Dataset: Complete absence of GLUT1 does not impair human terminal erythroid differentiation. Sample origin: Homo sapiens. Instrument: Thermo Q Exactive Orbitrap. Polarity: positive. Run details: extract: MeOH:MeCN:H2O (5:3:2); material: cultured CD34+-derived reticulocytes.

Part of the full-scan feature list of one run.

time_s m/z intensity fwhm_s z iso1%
117 526.3130 2.0e4 7 - -
117 74.0608 1.6e4 6 - -
117 286.2009 1.6e4 2 - -
117 243.1588 1.5e4 2 - -
117 255.1124 1.2e5 2 - -
117 133.1011 7.1e4 3 - -
117 191.1036 5.0e4 2 - -
117 225.1485 4.4e4 12 - -
117 205.0169 4.3e4 11 - -
117 237.1846 3.4e4 6 - -
117 407.7551 3.3e4 8 2 48
117 221.1533 2.9e4 11 - -
117 286.2737 2.9e4 2 - -
117 255.1950 2.8e4 3 - -
117 311.2208 2.6e4 9 - -
117 357.0486 2.5e4 2 - -
117 258.1699 2.5e4 2 - -
117 814.5579 1.8e4 9 - -
117 345.1439 5.6e4 4 - -
117 144.1382 5.2e4 2 - -
117 209.1172 3.9e4 3 - -
117 259.1687 3.5e4 2 - -
117 225.1845 3.4e4 8 - -
117 99.0141 2.6e4 4 - -
117 141.1272 2.4e4 6 - -
117 139.0389 2.4e4 2 - -
117 268.2630 2.3e4 2 - -
117 349.1979 1.6e4 2 - -
118 329.3157 1.2e5 2 - -
118 267.0963 1.1e5 1 - -
118 325.3208 1.1e5 2 - -
118 277.2156 7.3e4 2 - -
118 299.1096 7.3e4 2 - -
118 107.0495 7.1e4 2 - -
118 277.1278 6.2e4 2 - -
118 235.1303 4.9e4 3 - -
118 369.2032 4.2e4 2 - -
118 185.1173 4.1e4 2 - -
118 311.3051 3.7e4 1 - -
118 375.2112 3.4e4 2 - -
118 376.3051 3.3e4 2 - -
118 340.2475 2.6e4 2 - -
118 196.1410 2.0e4 2 - -
118 251.2001 1.5e4 3 - -
118 281.0506 2.2e5 2 - -
118 341.1749 1.5e5 2 - -
118 299.0612 1.2e5 2 - -
118 405.2840 1.1e5 2 1 22
118 270.3150 5.5e4 2 - -
118 451.2295 2.5e4 3 - -
118 323.0779 2.4e4 2 - -
119 282.2786 2.7e5 2 1 19
119 313.3207 2.4e5 2 1 21
119 510.3547 1.8e5 6 1 29
119 532.3369 3.0e4 6 - -
119 367.3353 2.7e4 6 - -
119 103.0757 2.5e4 2 - -
119 240.2683 1.9e4 2 - -
119 316.3204 2.4e5 2 1 20
119 372.3101 1.9e5 2 - -
119 284.2942 1.2e5 2 - -
119 269.1279 9.9e4 3 - -
119 233.1144 4.0e4 3 - -
119 269.2105 2.3e4 11 - -
119 241.2157 1.8e4 5 - -
120 366.2632 2.0e5 2 - -
120 373.2729 1.7e5 2 - -
120 191.1275 1.5e5 2 - -
120 273.2531 1.3e5 2 - -
120 272.2578 1.1e5 2 - -
120 256.2629 6.1e4 2 - -
120 261.1093 5.7e4 2 - -
120 151.1480 5.7e4 3 - -
120 163.0751 4.2e4 2 - -
120 229.1796 3.9e4 3 - -
120 706.1449 2.0e4 2 - -
120 239.1275 1.9e4 2 - -
120 398.3257 2.3e5 2 1 26
120 426.3204 1.9e5 2 - -
120 69.0707 1.4e5 2 - -
120 400.2216 1.2e5 2 1 21
120 266.1512 1.0e5 2 - -
120 355.2622 9.7e4 2 - -
120 354.2630 9.7e4 2 - -
120 194.0809 9.5e4 2 - -
120 262.2524 8.0e4 2 - -
120 502.2915 7.8e4 7 1 20
120 614.1800 7.4e4 3 - -
120 388.2447 7.2e4 2 - -
120 684.1626 7.0e4 3 1 43
120 376.2448 5.6e4 1 - -
120 272.2942 5.6e4 3 - -
120 448.3411 5.1e4 2 - -
120 397.3228 4.2e4 7 - -
120 73.0292 4.1e4 2 - -
120 354.3179 4.0e4 14 - -
120 669.1786 3.9e4 4 1 38
120 360.2287 3.8e4 2 - -
120 165.1636 3.0e4 2 - -
120 673.5267 2.5e4 8 - -
120 380.2450 2.1e4 2 - -
120 759.5713 2.0e4 5 - -
120 422.2035 1.9e4 2 - -
120 813.5464 1.7e4 4 - -
120 823.6382 1.5e4 3 - -
120 249.1844 2.4e5 2 - -
120 175.1115 1.8e5 2 - -
120 386.3256 1.7e5 2 - -
120 137.0596 1.3e5 2 - -
120 836.5989 9.5e4 6 1 41
120 263.0557 8.9e4 1 - -
120 347.3050 5.2e4 2 - -
120 329.1489 3.4e4 2 - -
120 263.1626 1.7e4 8 - -
120 850.5787 1.4e4 2 - -
121 207.0319 2.5e5 2 - -
121 264.0897 1.8e5 2 - -
121 381.3104 1.4e5 2 1 23
121 225.0425 1.1e5 3 - -
121 115.1119 9.5e4 2 - -
121 366.2397 5.0e4 2 - -
121 369.3471 4.9e4 2 - -
121 269.1742 4.5e4 2 - -
121 173.1534 2.8e4 2 - -
121 772.5824 2.4e4 12 - -
121 291.1563 2.2e4 9 - -
121 739.5074 1.5e4 15 - -
121 783.6348 1.4e4 9 - -
121 293.1739 2.4e5 4 1 16
121 403.2923 1.8e5 2 1 28
121 279.0928 1.7e5 2 - -
121 339.1537 1.1e5 4 - -
121 351.3362 9.9e4 2 - -
121 109.0651 8.5e4 2 - -
121 312.2162 8.1e4 1 - -
121 275.1634 6.8e4 3 - -
121 253.1793 4.4e4 3 - -
121 177.1635 4.4e4 1 - -
121 271.1898 4.3e4 3 - -
121 339.3363 3.6e4 3 - -
121 390.1354 3.3e4 2 - -
121 349.1614 3.1e4 2 - -
121 759.6354 2.9e4 10 - -
121 674.1341 2.0e4 3 - -
121 185.1534 2.0e4 4 - -
121 528.3080 1.4e4 2 - -
122 163.1115 2.7e5 3 1 15
122 313.2366 2.4e5 1 1 16
122 286.3098 2.4e5 4 1 19
122 203.1063 1.9e5 1 - -
122 412.3412 1.4e5 2 1 28
122 729.4169 1.4e5 2 1 43
122 346.3308 1.1e5 2 1 23
122 450.3568 9.5e4 2 1 36
122 221.1169 6.9e4 2 - -
122 369.2031 6.3e4 1 - -
122 371.3624 4.9e4 1 - -
122 165.0545 4.3e4 2 - -
122 367.2086 3.4e4 3 - -
122 367.3676 2.9e4 1 - -
122 322.2580 2.1e4 10 - -
122 746.5672 2.0e4 8 - -
122 442.3154 2.4e5 2 1 26
122 815.4895 2.2e5 1 1 52
122 219.1747 1.1e5 2 - -
122 246.6054 1.0e5 1 - -
122 149.0595 8.5e4 1 - -
122 573.0304 7.8e4 1 - -
122 226.0921 6.4e4 1 - -
122 748.5250 4.3e4 11 1 55
122 205.1220 4.3e4 1 - -
122 119.0704 4.2e4 1 - -
122 159.0802 3.8e4 1 - -
122 595.0126 3.7e4 1 - -
122 289.1428 3.0e4 1 - -
122 451.1768 2.5e4 1 - -
122 377.2302 2.4e4 1 - -
122 184.0731 2.5e5 12 1 5
122 811.6667 2.0e5 10 1 54
122 395.2421 1.9e5 2 1 22
122 417.2238 1.9e5 1 1 20
122 774.5645 1.3e5 8 1 46
122 742.5357 1.2e5 10 1 32
122 423.2343 1.1e5 2 - -
122 740.5208 9.3e4 12 1 34
122 812.6126 8.9e4 8 1 34
122 785.6512 8.4e4 10 1 39
122 731.6045 7.6e4 10 1 46
122 772.6184 7.4e4 7 1 50
122 840.5700 7.1e4 8 1 52
122 418.2792 6.9e4 2 - -
122 309.1689 6.6e4 2 - -
122 571.0338 6.3e4 1 - -
122 240.1953 6.2e4 2 - -
122 477.1981 6.0e4 2 - -
122 317.1717 5.5e4 3 - -
122 487.2268 5.4e4 1 - -
122 636.4218 4.9e4 3 - -
122 809.6507 4.8e4 9 1 58
122 744.5877 4.6e4 10 1 51
122 758.5664 4.3e4 14 - -
122 819.5928 4.2e4 8 - -
122 124.9999 4.2e4 11 - -
122 594.4119 4.0e4 4 - -
122 381.3288 3.7e4 15 - -
122 774.5979 3.5e4 3 - -
122 714.5045 3.3e4 6 - -
122 181.1220 2.9e4 3 - -
122 356.3514 2.8e4 1 - -
122 351.2137 2.8e4 12 - -
122 679.4718 2.7e4 3 - -
122 859.5842 2.6e4 5 - -
122 239.2001 2.5e4 8 - -
122 780.5879 2.3e4 11 - -
122 837.6817 2.3e4 6 - -
122 815.6949 2.2e4 7 - -
122 799.6686 1.9e4 5 - -
122 754.5363 1.9e4 12 - -
122 294.2270 1.6e4 5 - -
122 792.5502 1.5e4 11 - -
122 720.5878 1.2e4 4 - -
123 349.1405 1.5e5 2 1 16
123 746.6035 1.4e5 10 1 49
123 750.5420 1.2e5 29 1 50
123 766.5364 1.0e5 12 1 59
123 716.5206 1.0e5 11 1 46
123 314.3411 1.0e5 2 - -
123 724.5261 1.0e5 12 1 44
123 796.6185 1.0e5 12 1 63
123 265.1793 7.7e4 3 - -
123 480.2121 7.3e4 2 - -
123 329.0045 6.8e4 2 - -
123 247.1300 6.6e4 2 - -
123 327.0075 5.4e4 2 - -
123 770.6027 5.4e4 10 1 63
123 422.3231 4.4e4 2 - -
123 795.6064 4.1e4 11 - -
123 242.2110 4.1e4 2 - -
123 774.6322 4.0e4 9 - -
123 822.6340 4.0e4 10 - -
123 678.4690 3.8e4 4 - -
123 643.3438 3.7e4 2 - -
123 738.5044 3.2e4 17 - -
123 283.1897 2.8e4 6 - -
123 431.0675 2.5e4 2 - -
123 98.9846 2.2e4 2 - -
123 703.5734 2.0e4 9 - -
123 757.6201 2.0e4 4 - -
123 321.2038 1.4e4 5 - -
123 255.1222 2.7e5 2 - -
123 256.2993 2.1e5 3 1 20
123 356.2423 1.9e5 2 1 22
123 237.1117 1.7e5 2 - -
123 198.1849 1.7e5 2 - -
123 209.1169 1.5e5 2 - -
123 269.1280 9.7e4 4 1 20
123 299.1825 5.4e4 6 - -
123 417.3078 4.8e4 2 - -
123 289.6732 4.5e4 4 - -
123 395.3262 3.3e4 2 - -
123 700.4510 2.2e4 3 - -
123 194.1536 1.7e4 2 - -
123 578.2714 1.5e4 4 - -
123 730.5726 1.4e4 16 - -
124 140.0816 2.7e5 2 - -
124 179.0924 1.1e5 2 - -
124 371.3261 1.0e5 2 1 22
124 823.6571 9.4e4 3 1 71
124 90.9772 6.4e4 3 - -
124 375.2133 6.1e4 2 - -
124 122.0714 6.1e4 2 - -
124 85.0766 5.9e4 2 - -
124 298.3099 5.8e4 4 - -
124 98.0717 5.4e4 2 - -
124 423.3224 5.4e4 3 1 42
124 372.3466 3.8e4 2 - -
124 464.3492 3.8e4 2 - -
124 393.3079 3.0e4 2 - -
124 801.6755 2.7e4 2 1 59
124 414.3569 2.6e5 2 1 28
124 413.0721 1.5e5 2 1 24
124 373.0798 1.0e5 2 1 21
124 315.1559 7.5e4 3 - -
124 391.0903 6.7e4 1 - -
124 415.2107 6.0e4 3 - -
124 437.1928 5.4e4 1 - -
124 235.1326 5.0e4 2 - -
124 276.2317 4.5e4 2 - -
124 436.1482 3.5e4 2 - -
124 310.2004 3.3e4 2 - -
124 482.3591 2.8e4 7 - -
124 468.3439 2.3e4 4 - -
124 227.2001 1.6e4 2 - -
124 330.2273 1.3e4 16 - -
125 331.3101 1.1e5 2 1 25
125 172.1694 5.1e4 2 - -
125 382.2945 5.1e4 2 - -
125 404.2765 4.2e4 2 - -
125 321.1668 3.2e4 2 - -
126 304.2993 1.7e5 3 1 24
126 327.3364 8.6e4 3 1 20
126 251.1638 7.9e4 2 - -
126 440.4091 5.3e4 2 - -
126 379.3677 3.6e4 2 - -
126 342.3362 3.4e4 2 - -
126 373.2943 2.4e4 2 - -
126 330.2634 2.2e4 6 - -
126 183.1742 1.8e4 6 - -
126 431.3238 2.2e5 2 1 26
126 179.1064 1.4e5 2 - -
126 335.2187 1.3e5 4 1 21
126 413.2866 1.1e5 2 - -
126 409.3416 1.1e5 2 1 32
126 256.2266 1.0e5 2 - -
126 279.1927 5.1e4 2 - -
126 312.2162 4.4e4 2 - -
126 299.1385 2.5e4 6 - -
126 368.3517 2.0e4 2 - -
126 137.1323 1.2e4 4 - -
126 349.2943 1.2e4 5 - -
126 498.3992 1.1e4 4 - -
127 149.0596 2.3e5 2 1 10
127 546.3521 1.6e5 2 1 28
127 205.1221 1.2e5 2 - -
127 278.2086 1.0e5 2 - -
127 329.1490 6.0e4 2 - -
127 296.2216 5.4e4 2 - -
127 383.2580 4.6e4 7 - -
127 374.1407 4.6e4 2 - -
127 844.6172 3.6e4 3 - -
127 702.4301 1.9e4 2 - -
127 153.1272 1.7e4 3 - -
127 838.5564 1.5e4 4 - -
127 251.2002 1.2e4 7 - -
127 856.5672 1.1e4 2 - -
127 425.3548 9.5e3 8 - -
127 369.3516 9.1e3 7 - -
127 768.5859 1.7e5 3 1 46
127 832.5816 1.1e5 2 1 49
127 818.6003 1.0e5 3 1 48
127 318.2398 9.4e4 2 - -
127 794.6029 9.2e4 9 - -
127 833.6486 8.6e4 2 1 52
127 796.5441 8.3e4 3 1 46
127 834.5945 7.2e4 2 1 47
127 374.3622 6.7e4 3 1 26
127 816.5862 6.5e4 3 1 51
127 792.5859 6.3e4 3 1 49
127 697.5241 6.2e4 2 - -
127 772.5227 5.5e4 3 1 47
127 504.3416 5.4e4 2 - -
127 269.1280 5.0e4 3 - -
127 212.2006 4.7e4 2 - -
127 820.6171 4.3e4 3 1 53
127 858.5815 4.2e4 3 - -
127 795.5703 4.1e4 2 - -
127 780.5497 4.1e4 2 1 53
127 796.5794 4.0e4 2 - -
127 766.5702 3.9e4 2 1 46
127 261.0876 3.6e4 2 - -
127 300.2893 3.5e4 2 - -
127 783.0676 3.4e4 3 - -
127 339.1328 3.4e4 5 - -
127 381.2423 3.3e4 8 - -
127 415.1672 3.3e4 2 - -
127 794.5644 3.2e4 2 - -
127 367.2633 3.2e4 2 - -
127 806.5656 3.0e4 2 1 60
127 753.5867 2.8e4 2 - -
127 790.5687 2.8e4 3 - -
127 617.3201 2.7e4 2 - -
127 327.2709 2.7e4 20 - -
127 746.5087 2.6e4 3 - -
127 788.5165 2.5e4 3 1 45
127 359.2186 2.5e4 3 - -
127 807.6334 2.3e4 3 - -
127 301.1764 2.2e4 2 - -
127 616.3939 2.2e4 2 - -
127 742.5714 2.1e4 10 - -
127 752.5509 2.1e4 30 - -
127 824.5545 1.9e4 3 - -
127 289.1768 1.8e4 7 - -
127 371.2764 1.6e4 4 - -
127 369.2605 1.3e4 5 - -
127 838.6316 1.3e4 8 - -
127 459.3289 1.1e4 3 - -
127 291.1931 1.1e4 7 - -
127 414.2692 1.1e4 7 - -
127 222.1124 9.1e3 7 - -
127 239.1275 1.2e5 2 - -
127 282.0496 1.1e5 1 - -
127 221.1170 9.1e4 2 - -
127 207.0319 7.3e4 2 - -
127 283.0474 7.1e4 2 - -
127 278.2474 5.3e4 2 - -
127 323.0764 4.8e4 2 - -
127 191.1428 2.9e4 2 - -
127 300.0604 2.7e4 2 - -
127 301.0580 2.6e4 1 - -
127 840.5243 1.9e4 22 - -
